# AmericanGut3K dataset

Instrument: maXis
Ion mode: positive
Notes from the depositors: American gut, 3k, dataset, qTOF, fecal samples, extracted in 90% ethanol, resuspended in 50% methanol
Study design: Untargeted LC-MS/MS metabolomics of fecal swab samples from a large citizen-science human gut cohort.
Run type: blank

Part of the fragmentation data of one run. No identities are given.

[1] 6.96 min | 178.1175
- 91.0515 : 10
- 119.0470 : 31
- 158.9586 : 5
- 172.9457 : 13
- 178.1202 : 100

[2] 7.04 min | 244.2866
- 85.1003 : 48
- 124.0872 : 16
- 203.8774 : 17
- 212.1460 : 22
- 221.1512 : 21
- 242.2815 : 100
- 244.2879 : 17

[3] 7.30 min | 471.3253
- 200.9733 : 8
- 214.9375 : 8
- 228.9892 : 11
- 298.1877 : 13
- 318.1483 : 8
- 324.3423 : 7
- 383.1606 : 7
- 389.7223 : 17
- 469.0489 : 7
- 471.3271 : 100

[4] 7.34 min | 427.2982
- 80.9490 : 13
- 117.0699 : 12
- 162.9050 : 7
- 174.0885 : 10
- 263.1231 : 7
- 286.8075 : 7
- 290.9272 : 9
- 305.9384 : 13
- 336.1604 : 9
- 336.3264 : 8
- 409.7669 : 5
- 427.3007 : 100

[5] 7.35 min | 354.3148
- 75.0236 : 6
- 96.0153 : 11
- 99.0600 : 8
- 117.0739 : 15
- 131.0645 : 9
- 131.0963 : 12
- 141.1063 : 7
- 141.1605 : 6
- 143.0861 : 7
- 145.0946 : 6
- 147.0811 : 16
- 155.1195 : 7
- 162.1000 : 7
- 191.1787 : 9
- 277.1421 : 9
- 295.2829 : 7
- 313.2927 : 22
- 331.3012 : 100
- 332.2995 : 16
- 349.3141 : 7
- 352.2755 : 7
- 354.3186 : 43

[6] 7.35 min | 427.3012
- 229.1177 : 4
- 386.2574 : 5
- 404.7502 : 4
- 409.2326 : 9
- 409.2925 : 6
- 425.1989 : 6
- 425.2816 : 5
- 427.3023 : 100

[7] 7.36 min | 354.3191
- 77.0041 : 6
- 97.1003 : 7
- 99.0511 : 7
- 114.0619 : 6
- 115.0409 : 5
- 117.0710 : 8
- 125.0799 : 5
- 131.0896 : 8
- 145.1040 : 5
- 147.0825 : 8
- 153.1583 : 6
- 167.1738 : 6
- 227.1235 : 7
- 249.7899 : 8
- 296.2614 : 7
- 313.2901 : 19
- 331.3007 : 100
- 332.3019 : 26
- 338.3564 : 5
- 349.3107 : 14
- 350.3103 : 5
- 354.3203 : 38

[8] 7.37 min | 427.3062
- 140.9805 : 6
- 201.1590 : 4
- 213.0634 : 8
- 225.0987 : 5
- 235.1333 : 6
- 255.1349 : 6
- 367.2708 : 7
- 385.1304 : 5
- 425.1490 : 6
- 427.3040 : 100

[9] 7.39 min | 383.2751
- 80.9425 : 6
- 227.1176 : 10
- 305.1592 : 12
- 347.3170 : 7
- 351.8280 : 6
- 367.7809 : 7
- 381.2009 : 5
- 381.3290 : 6
- 383.2735 : 100

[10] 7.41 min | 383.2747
- 132.9916 : 11
- 206.0893 : 9
- 243.0555 : 7
- 259.1335 : 8
- 320.1723 : 6
- 321.2766 : 10
- 337.2194 : 6
- 346.7910 : 15
- 366.3305 : 7
- 381.1870 : 6
- 381.2505 : 12
- 381.3081 : 12
- 383.2739 : 100

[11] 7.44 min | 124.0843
- 78.0327 : 5
- 83.0609 : 5
- 84.0423 : 6
- 124.0855 : 100

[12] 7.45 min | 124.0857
- 106.0247 : 4
- 124.0852 : 100

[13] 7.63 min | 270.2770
- 103.9567 : 6
- 148.0903 : 5
- 270.2762 : 100

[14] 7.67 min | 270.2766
- 167.1736 : 5
- 270.2778 : 100

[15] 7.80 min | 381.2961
- 85.0918 : 9
- 93.0663 : 6
- 111.1148 : 6
- 142.1593 : 7
- 153.1656 : 7
- 196.0908 : 7
- 223.1147 : 5
- 240.8800 : 6
- 259.1629 : 5
- 300.0607 : 6
- 309.0950 : 5
- 320.8606 : 9
- 337.2901 : 8
- 338.3397 : 24
- 339.3541 : 6
- 353.8410 : 5
- 381.2953 : 100

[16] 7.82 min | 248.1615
- 124.0844 : 100
- 125.0898 : 13
- 165.1066 : 7
- 221.1503 : 7

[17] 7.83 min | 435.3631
- 98.9825 : 100
- 138.9862 : 11
- 157.0024 : 5
- 157.1177 : 12
- 178.9961 : 11
- 196.9775 : 5
- 413.7850 : 6
- 433.0399 : 8
- 433.2929 : 20

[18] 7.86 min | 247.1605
- 124.0846 : 100
- 125.0910 : 5
- 148.0854 : 13
- 153.1535 : 6
- 189.1082 : 4
- 206.1394 : 7
- 247.1637 : 14

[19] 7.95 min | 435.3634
- 98.9828 : 100
- 116.9932 : 7
- 136.1208 : 6
- 138.9848 : 13
- 157.1241 : 10
- 164.9810 : 9
- 180.9814 : 7
- 267.1779 : 19
- 324.0826 : 7
- 386.1506 : 7
- 415.0998 : 6
- 419.3634 : 10
- 433.2465 : 6
- 433.3012 : 10

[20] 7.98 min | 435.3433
- 98.9823 : 100
- 196.0009 : 4
- 289.1721 : 8
- 390.9963 : 5
- 425.7502 : 7
- 433.2593 : 14
- 433.2948 : 9
- 435.3448 : 5

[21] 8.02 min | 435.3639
- 98.9828 : 100
- 178.1302 : 7
- 179.0010 : 6
- 184.8867 : 8
- 194.9548 : 9
- 196.9792 : 5
- 197.0111 : 7
- 198.0059 : 9
- 204.0897 : 7
- 213.0023 : 5
- 229.0078 : 17
- 267.1711 : 17
- 312.2969 : 7
- 412.2966 : 8
- 417.3677 : 6
- 421.3191 : 7
- 433.0324 : 9
- 433.2490 : 6
- 433.2915 : 8

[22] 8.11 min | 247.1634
- 124.0847 : 100
- 125.0881 : 14
- 126.0835 : 7
- 148.0840 : 13
- 150.0560 : 6
- 189.1081 : 13
- 206.1353 : 16
- 247.1666 : 28

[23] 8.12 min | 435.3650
- 98.9829 : 100
- 120.0639 : 6
- 120.9884 : 5
- 177.1129 : 4
- 180.0108 : 4
- 213.0046 : 4
- 215.0022 : 4
- 267.1696 : 11
- 312.9384 : 5
- 352.7636 : 4
- 361.2907 : 4
- 391.1381 : 6
- 421.3535 : 6
- 433.2932 : 14

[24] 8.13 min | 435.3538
- 78.9309 : 9
- 98.9822 : 100
- 99.0782 : 5
- 164.9880 : 5
- 178.9919 : 4
- 180.9776 : 4
- 194.9950 : 6
- 195.9473 : 4
- 214.9865 : 6
- 267.1708 : 10
- 274.8087 : 5
- 331.0958 : 8
- 352.7547 : 4
- 416.2246 : 7
- 433.2966 : 16

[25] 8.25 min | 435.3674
- 80.9700 : 8
- 98.9829 : 100
- 99.1163 : 18
- 100.9928 : 11
- 113.1367 : 13
- 116.9942 : 14
- 133.0818 : 8
- 161.0902 : 7
- 164.9820 : 7
- 176.9838 : 9
- 197.0128 : 7
- 197.9906 : 7
- 199.8085 : 7
- 213.0077 : 6
- 229.9987 : 7
- 263.0522 : 7
- 267.1763 : 11
- 268.1800 : 6
- 283.0952 : 7
- 325.2595 : 6
- 433.2538 : 5
- 433.2949 : 23

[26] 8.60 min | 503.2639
- 151.1470 : 100
- 217.9637 : 64
- 256.2601 : 39
- 310.3056 : 73
- 311.2929 : 52
- 318.3108 : 39
- 353.2051 : 52
- 411.7415 : 43
- 439.8350 : 59
- 501.3218 : 57
- 501.3588 : 77

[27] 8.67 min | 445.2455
- 97.0651 : 5
- 126.0260 : 7
- 137.1301 : 9
- 149.0899 : 6
- 187.1102 : 8
- 225.0269 : 6
- 333.1398 : 8
- 342.0186 : 5
- 361.0270 : 5
- 402.3411 : 6
- 443.2700 : 5
- 443.3313 : 12
- 445.2428 : 100

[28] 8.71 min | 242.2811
- 85.0989 : 11
- 99.1173 : 3
- 157.1033 : 4
- 162.9015 : 2
- 217.1197 : 2
- 220.8382 : 2
- 226.1031 : 3
- 226.1730 : 2
- 240.7590 : 2
- 242.2823 : 100

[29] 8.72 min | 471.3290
- 87.0405 : 10
- 118.0827 : 7
- 119.0750 : 7
- 140.9606 : 6
- 145.1020 : 8
- 162.9045 : 6
- 163.9119 : 6
- 180.9762 : 5
- 197.0059 : 6
- 251.0478 : 6
- 253.1337 : 5
- 284.7929 : 7
- 299.2437 : 10
- 318.1687 : 10
- 351.1779 : 4
- 363.1650 : 5
- 451.3055 : 6
- 469.3155 : 6
- 471.3304 : 100

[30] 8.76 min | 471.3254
- 153.0366 : 9
- 162.9047 : 5
- 189.0717 : 4
- 229.0444 : 6
- 284.8135 : 4
- 289.2202 : 5
- 289.9915 : 8
- 385.7178 : 4
- 427.3532 : 5
- 456.3469 : 5
- 468.3326 : 4
- 469.3110 : 7
- 469.3524 : 5
- 469.4411 : 6
- 471.3260 : 100

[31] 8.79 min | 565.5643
- 99.0783 : 8
- 101.0486 : 8
- 115.0736 : 11
- 123.1141 : 8
- 151.1464 : 12
- 157.1184 : 10
- 177.1511 : 8
- 185.1491 : 10
- 233.1752 : 11
- 240.2657 : 8
- 282.2794 : 61
- 283.2830 : 9
- 309.3318 : 11
- 310.3095 : 53
- 312.3154 : 14
- 327.3320 : 21
- 328.3372 : 10
- 537.8995 : 14
- 545.5433 : 11
- 562.4899 : 18
- 563.3753 : 17
- 565.5700 : 100

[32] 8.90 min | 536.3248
- 138.0788 : 13
- 149.1319 : 8
- 164.0854 : 9
- 165.0881 : 9
- 170.1949 : 10
- 187.1098 : 8
- 201.9515 : 11
- 203.0996 : 10
- 253.0393 : 18
- 282.2759 : 100
- 283.2850 : 9
- 299.3029 : 27
- 309.1061 : 17
- 311.3139 : 8
- 357.2501 : 9
- 365.1619 : 19
- 366.1698 : 18
- 371.1057 : 9
- 373.0814 : 8
- 477.2910 : 40
- 509.8584 : 9
- 533.3547 : 16

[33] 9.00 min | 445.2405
- 83.0508 : 14
- 107.9631 : 7
- 111.0421 : 7
- 112.0473 : 7
- 117.0926 : 7
- 139.0794 : 11
- 164.1441 : 6
- 171.1334 : 8
- 202.0200 : 7
- 205.1925 : 9
- 287.2007 : 6
- 289.2875 : 13
- 295.9810 : 11
- 341.2078 : 10
- 359.0315 : 8
- 389.3179 : 7
- 399.2413 : 16
- 401.0823 : 6
- 429.0845 : 11
- 431.0951 : 14
- 443.3352 : 48
- 445.2421 : 100

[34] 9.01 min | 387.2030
- 98.9816 : 6
- 223.0628 : 7
- 224.0581 : 6
- 299.0682 : 5
- 304.3114 : 8
- 341.1971 : 6
- 385.2099 : 12
- 385.2892 : 10
- 387.1974 : 100

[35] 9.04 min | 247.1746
- 83.0586 : 13
- 124.0845 : 100
- 125.9812 : 5
- 148.0893 : 20
- 149.0865 : 5
- 153.9302 : 8
- 164.1016 : 6
- 165.1139 : 13
- 190.1139 : 6
- 196.8712 : 7
- 204.8698 : 5
- 206.1429 : 7
- 206.1922 : 4

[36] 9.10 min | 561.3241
- 281.2905 : 11
- 282.2768 : 88
- 299.3105 : 12
- 309.3265 : 18
- 310.3094 : 100
- 311.3196 : 5
- 327.3323 : 10
- 559.3279 : 5
- 559.3873 : 23
- 559.5201 : 8
- 561.3215 : 22

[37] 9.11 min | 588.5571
- 81.0291 : 5
- 82.0329 : 5
- 87.0409 : 10
- 117.0903 : 10
- 142.0775 : 6
- 255.0766 : 6
- 273.1877 : 8
- 292.2223 : 5
- 293.7044 : 5
- 310.3091 : 10
- 438.2958 : 5
- 446.7255 : 5
- 447.2904 : 9
- 467.3838 : 6
- 557.5474 : 5
- 558.0135 : 7
- 577.2054 : 5
- 583.9949 : 5
- 585.4298 : 5
- 585.4800 : 8
- 586.0453 : 18
- 588.5582 : 100

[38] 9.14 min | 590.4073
- 215.1535 : 11
- 310.3080 : 20
- 311.3075 : 8
- 587.4118 : 6
- 587.5470 : 100
- 588.5535 : 56
- 590.4060 : 16

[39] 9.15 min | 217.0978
- 216.1180 : 7
- 216.1400 : 14
- 217.0760 : 5
- 217.1030 : 100
- 217.1455 : 9

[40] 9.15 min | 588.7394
- 87.0422 : 75
- 117.0930 : 100
- 153.0844 : 41
- 156.0907 : 40
- 157.1026 : 40
- 212.9155 : 56
- 215.1455 : 43
- 246.1389 : 43
- 247.8266 : 43
- 260.8541 : 46
- 267.1231 : 47
- 285.8273 : 49
- 302.7036 : 37
- 311.3185 : 40
- 323.6949 : 46
- 356.1056 : 34
- 400.3280 : 37
- 510.6133 : 34
- 532.2327 : 35
- 546.8145 : 38
- 558.0163 : 71
- 587.2148 : 54

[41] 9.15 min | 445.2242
- 107.9649 : 19
- 124.0847 : 25
- 192.0795 : 18
- 211.9853 : 12
- 246.0411 : 16
- 309.1996 : 13
- 353.3134 : 11
- 376.1956 : 25
- 399.2256 : 59
- 400.2269 : 12
- 442.2851 : 12
- 442.3122 : 14
- 443.0080 : 13
- 443.2944 : 27
- 443.3317 : 100

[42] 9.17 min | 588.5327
- 80.9483 : 65
- 81.0319 : 100
- 115.0742 : 49
- 116.0805 : 49
- 117.0872 : 51
- 123.1147 : 40
- 133.0843 : 51
- 175.1255 : 51
- 186.1182 : 58
- 215.1378 : 44
- 293.1805 : 49
- 363.9140 : 67
- 382.2427 : 51
- 386.9825 : 42
- 409.2531 : 54
- 421.1797 : 49
- 554.3116 : 46
- 559.0237 : 42
- 573.3513 : 58
- 583.1437 : 49
- 585.4454 : 44
- 586.3915 : 44

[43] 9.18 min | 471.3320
- 235.0804 : 5
- 258.1798 : 5
- 283.1809 : 5
- 301.0282 : 5
- 423.3162 : 4
- 426.2609 : 6
- 442.0362 : 5
- 469.2210 : 5
- 471.3311 : 100

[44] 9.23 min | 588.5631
- 90.9759 : 44
- 111.8835 : 29
- 117.0900 : 34
- 125.1316 : 28
- 163.1274 : 31
- 175.1296 : 100
- 185.1219 : 54
- 186.1221 : 48
- 233.1722 : 59
- 248.9798 : 36
- 267.1796 : 33
- 287.8669 : 45
- 290.9323 : 29
- 306.1945 : 34
- 356.2080 : 32
- 449.9153 : 28
- 504.5233 : 29
- 558.5474 : 40
- 582.0032 : 38
- 583.0583 : 39
- 585.4509 : 35
- 585.9120 : 74

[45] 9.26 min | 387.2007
- 150.1312 : 9
- 190.9066 : 10
- 215.1738 : 9
- 253.0564 : 7
- 285.8172 : 5
- 339.2168 : 5
- 339.3280 : 5
- 341.1791 : 6
- 385.0542 : 13
- 385.1707 : 6
- 385.2542 : 59
- 387.1973 : 100

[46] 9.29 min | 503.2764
- 95.0845 : 7
- 118.0892 : 10
- 132.9965 : 11
- 214.1058 : 10
- 265.0415 : 9
- 284.2931 : 12
- 286.8120 : 19
- 295.1765 : 7
- 343.2229 : 7
- 457.2670 : 11
- 458.2716 : 7
- 501.3326 : 27
- 501.3842 : 15
- 503.2838 : 100

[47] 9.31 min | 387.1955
- 80.9440 : 7
- 135.1023 : 7
- 216.1119 : 4
- 283.1477 : 3
- 297.3156 : 7
- 322.0316 : 10
- 339.3392 : 4
- 341.1946 : 6
- 369.2330 : 4
- 385.2092 : 3
- 385.2568 : 34
- 385.2901 : 16
- 387.1964 : 100

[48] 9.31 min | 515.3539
- 87.0444 : 37
- 117.0578 : 74
- 123.0834 : 29
- 146.9086 : 48
- 151.0870 : 50
- 162.0988 : 50
- 168.9183 : 44
- 181.9515 : 53
- 190.9010 : 100
- 202.1622 : 35
- 206.1242 : 48
- 207.9355 : 45
- 283.2615 : 35
- 291.8229 : 48
- 300.7829 : 32
- 341.9524 : 32
- 392.9780 : 39
- 431.3477 : 55
- 512.4148 : 68
- 513.3463 : 87
- 513.4149 : 100
- 513.5206 : 34

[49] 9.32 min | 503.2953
- 80.9473 : 43
- 98.9791 : 40
- 117.0881 : 40
- 124.0920 : 54
- 148.9323 : 42
- 175.1292 : 39
- 177.1125 : 37
- 211.2413 : 27
- 213.1347 : 33
- 235.0946 : 30
- 298.3134 : 33
- 311.2904 : 25
- 352.3576 : 33
- 353.2285 : 33
- 357.2559 : 64
- 368.3914 : 31
- 415.2720 : 40
- 424.2079 : 40
- 457.2778 : 100
- 501.2623 : 24
- 501.4583 : 34
- 501.5190 : 34

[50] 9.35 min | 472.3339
- 113.8477 : 13
- 139.1073 : 16
- 162.9047 : 10
- 184.8831 : 8
- 191.9036 : 12
- 385.0445 : 8
- 390.7268 : 11
- 392.9689 : 9
- 419.2007 : 16
- 429.0283 : 11
- 469.3550 : 10
- 470.2765 : 9
- 470.4391 : 43
- 472.3318 : 100

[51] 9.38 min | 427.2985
- 90.9719 : 5
- 96.9011 : 10
- 115.0757 : 7
- 151.1475 : 4
- 173.0870 : 7
- 175.1026 : 7
- 191.0650 : 4
- 239.1439 : 5
- 247.1287 : 8
- 279.1375 : 6
- 319.3004 : 7
- 327.2199 : 5
- 340.7554 : 9
- 348.1870 : 5
- 425.2144 : 4
- 427.3049 : 100

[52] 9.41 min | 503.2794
- 153.0283 : 4
- 163.9004 : 4
- 184.8875 : 5
- 198.8829 : 5
- 237.2218 : 5
- 247.2033 : 6
- 285.8139 : 5
- 302.6808 : 4
- 311.3020 : 11
- 365.1772 : 5
- 414.3336 : 4
- 449.2726 : 6
- 457.2676 : 6
- 501.3830 : 6
- 503.2834 : 100

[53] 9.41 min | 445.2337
- 165.1249 : 7
- 205.1115 : 6
- 216.9203 : 7
- 223.0908 : 5
- 226.8724 : 6
- 227.0395 : 6
- 242.8492 : 10
- 276.9212 : 8
- 315.0954 : 6
- 341.1947 : 9
- 371.2224 : 6
- 399.2354 : 12
- 403.2488 : 5
- 443.2276 : 5
- 443.3050 : 20
- 443.3366 : 19
- 445.2361 : 100

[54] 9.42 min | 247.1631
- 124.0847 : 100
- 125.0903 : 19
- 165.1123 : 8
- 247.1645 : 23

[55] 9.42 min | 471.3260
- 95.0822 : 5
- 145.9922 : 6
- 162.9069 : 4
- 173.1226 : 6
- 243.9492 : 4
- 251.0475 : 5
- 306.8187 : 4
- 353.1543 : 5
- 375.3144 : 4
- 425.3294 : 4
- 451.0115 : 4
- 451.4226 : 3
- 453.1349 : 3
- 468.3492 : 3
- 471.3273 : 100

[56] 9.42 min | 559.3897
- 87.0437 : 100
- 117.0884 : 25
- 124.0916 : 25
- 142.9357 : 27
- 203.1261 : 20
- 228.9659 : 25
- 261.1279 : 20
- 261.1796 : 23
- 284.8131 : 22
- 394.8450 : 26
- 397.0621 : 19
- 398.2995 : 30
- 457.2863 : 24
- 513.3370 : 24
- 515.3175 : 53
- 530.1742 : 33
- 556.3240 : 20
- 556.3758 : 95
- 556.6270 : 33
- 556.8883 : 29
- 557.3813 : 52
- 557.4421 : 41

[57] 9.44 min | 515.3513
- 81.0676 : 5
- 135.1167 : 7
- 167.8559 : 5
- 185.9442 : 4
- 186.1249 : 5
- 188.1983 : 7
- 229.2315 : 4
- 232.9100 : 8
- 283.2569 : 4
- 284.2539 : 5
- 293.0548 : 9
- 331.2461 : 4
- 333.0488 : 5
- 344.9451 : 7
- 431.3513 : 5
- 434.1636 : 5
- 452.7171 : 6
- 512.5063 : 28
- 513.3203 : 5
- 513.3936 : 5
- 513.5028 : 10
- 515.3588 : 100

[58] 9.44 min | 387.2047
- 198.0841 : 6
- 217.0465 : 6
- 283.1661 : 5
- 334.0762 : 8
- 341.1143 : 6
- 371.1543 : 4
- 383.2909 : 5
- 385.1730 : 6
- 385.2570 : 37
- 385.2935 : 9
- 385.3502 : 5
- 387.2008 : 100

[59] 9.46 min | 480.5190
- 87.0421 : 10
- 98.9818 : 6
- 112.0364 : 5
- 133.0845 : 5
- 193.1188 : 7
- 215.0407 : 5
- 227.2013 : 8
- 228.2319 : 5
- 256.2542 : 8
- 258.2722 : 5
- 283.1694 : 4
- 284.2944 : 5
- 309.1639 : 6
- 311.3348 : 5
- 357.2619 : 5
- 374.7979 : 5
- 411.1976 : 6
- 429.1399 : 4
- 467.3556 : 5
- 478.2706 : 6
- 478.4531 : 9
- 480.5135 : 100

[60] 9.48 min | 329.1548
- 133.0809 : 7
- 149.1286 : 4
- 162.0287 : 4
- 162.8988 : 7
- 163.0018 : 6
- 222.8639 : 6
- 225.1102 : 8
- 286.3033 : 6
- 310.3102 : 5
- 310.9750 : 7
- 327.1969 : 4
- 327.3696 : 4
- 329.1567 : 100

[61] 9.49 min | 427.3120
- 98.0687 : 58
- 163.1104 : 40
- 165.0852 : 65
- 177.0820 : 67
- 190.8934 : 58
- 219.1356 : 35
- 224.0502 : 48
- 233.1722 : 40
- 337.1992 : 62
- 379.3102 : 48
- 381.3279 : 52
- 425.2799 : 46
- 425.3102 : 100

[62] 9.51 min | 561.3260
- 80.9479 : 7
- 117.0880 : 6
- 124.0889 : 5
- 222.9770 : 5
- 281.2967 : 10
- 282.2773 : 35
- 282.3112 : 5
- 310.3101 : 18
- 330.9771 : 7
- 333.3361 : 6
- 353.2094 : 7
- 405.2545 : 7
- 503.4066 : 5
- 513.3428 : 7
- 514.3520 : 6
- 516.3330 : 6
- 536.3695 : 6
- 536.8795 : 6
- 558.4576 : 9
- 559.3781 : 100
- 559.5175 : 16
- 561.3197 : 80

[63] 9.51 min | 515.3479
- 80.9468 : 5
- 90.9733 : 8
- 123.0502 : 7
- 133.0924 : 9
- 171.1338 : 5
- 190.9011 : 13
- 192.8964 : 4
- 202.1183 : 8
- 283.2603 : 13
- 290.8298 : 5
- 437.9617 : 5
- 446.1673 : 5
- 473.2326 : 4
- 496.3972 : 5
- 501.4046 : 8
- 511.6174 : 5
- 512.5077 : 7
- 513.2827 : 5
- 513.3375 : 5
- 513.4428 : 5
- 513.5085 : 6
- 515.3544 : 100
